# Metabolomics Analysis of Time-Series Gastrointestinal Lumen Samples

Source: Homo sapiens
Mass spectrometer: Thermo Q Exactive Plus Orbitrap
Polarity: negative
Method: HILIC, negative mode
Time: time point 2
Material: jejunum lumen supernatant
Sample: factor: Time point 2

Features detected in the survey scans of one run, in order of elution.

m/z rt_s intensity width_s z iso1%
133.013 564 8.2e4 4 - -
193.006 564 8.1e4 5 - -
505.225 564 1.0e5 2 1 22
293.086 564 1.6e5 5 1 10
203.035 564 1.6e5 6 - -
132.029 564 1.1e5 3 - -
232.093 565 1.2e5 2 1 9
161.055 565 1.0e5 2 - -
260.088 565 3.4e5 3 1 10
234.973 565 5.7e4 6 - -
262.103 565 5.5e4 3 - -
134.041 566 4.0e5 2 1 14
373.208 566 1.7e5 3 1 18
332.109 566 6.3e4 6 1 17
129.018 566 6.3e4 34 - -
91.058 566 3.9e5 2 - -
276.989 566 6.9e4 10 - -
78.957 566 5.1e5 1 - -
132.029 566 1.6e5 2 - -
221.902 566 9.8e4 4 - -
117.015 566 7.0e4 4 - -
112.984 566 4.7e5 6 - -
134.041 566 4.0e5 3 - -
255.007 567 2.3e5 10 - -
261.072 567 2.4e5 3 1 10
275.976 567 1.9e5 10 1 14
133.013 567 1.4e5 6 - -
374.965 567 5.6e4 9 - -
481.106 568 9.1e4 2 1 14
233.929 568 7.3e4 11 - -
188.940 568 8.0e4 11 - -
232.931 568 2.2e5 11 - -
233.025 568 2.0e5 7 - -
132.029 568 1.6e5 3 - -
314.904 569 4.0e5 7 - -
198.917 569 1.3e5 8 - -
219.061 569 1.3e5 3 - -
336.886 569 1.6e5 8 - -
284.915 569 6.7e4 8 - -
216.927 569 3.9e5 8 - -
134.041 569 3.6e5 4 - -
196.893 569 1.9e5 8 - -
237.896 569 1.6e5 6 - -
362.874 569 1.2e5 25 - -
434.863 569 1.1e5 7 - -
132.866 570 4.0e5 7 - -
412.881 570 1.6e5 5 - -
292.922 570 1.6e5 4 - -
229.936 570 1.3e5 11 - -
451.063 570 6.3e4 5 - -
65.013 570 8.6e4 17 - -
75.007 570 9.7e4 3 - -
233.077 570 1.4e5 3 1 10
246.072 571 1.6e5 3 1 8
232.093 571 6.6e4 2 - -
140.010 571 5.9e4 18 - -
91.058 572 2.9e5 3 - -
191.066 572 2.1e5 3 1 8
429.135 572 5.2e4 3 - -
75.007 573 9.4e4 2 - -
134.041 573 3.9e5 3 1 14
218.077 573 2.7e5 2 1 8
132.866 574 3.8e5 4 - -
164.956 574 2.5e5 11 - -
159.092 574 3.2e5 1 - -
116.927 574 2.2e5 5 - -
292.114 574 1.0e5 2 1 13
165.018 574 6.2e4 28 - -
418.157 574 1.2e5 3 1 20
112.984 574 4.5e5 6 - -
261.072 574 1.2e5 3 1 12
132.029 575 1.8e5 5 - -
87.007 575 7.1e4 3 - -
317.109 575 9.2e4 3 1 14
138.125 575 9.1e4 2 - -
171.040 575 7.0e4 3 - -
75.007 576 9.6e4 4 - -
131.081 576 2.0e5 3 - -
91.058 576 5.0e5 8 1 3
179.141 576 2.5e5 3 - -
132.029 576 2.1e5 4 - -
289.114 576 1.8e5 2 1 14
260.088 576 9.9e4 3 1 12
278.124 576 9.8e4 3 1 10
241.091 576 8.9e4 4 - -
105.018 576 8.2e4 3 - -
154.061 576 2.9e5 2 - -
248.135 576 1.1e5 4 - -
300.106 576 6.8e4 4 - -
271.080 576 6.6e4 4 - -
403.146 577 8.4e4 3 1 22
243.085 577 5.5e4 4 - -
117.015 577 7.6e4 18 - -
89.023 577 3.5e5 3 - -
61.987 578 1.2e5 1 - -
320.109 578 5.5e4 3 - -
132.866 579 2.7e5 2 - -
275.099 579 5.5e4 2 - -
419.106 579 8.4e4 3 1 19
429.135 579 7.1e4 3 1 16
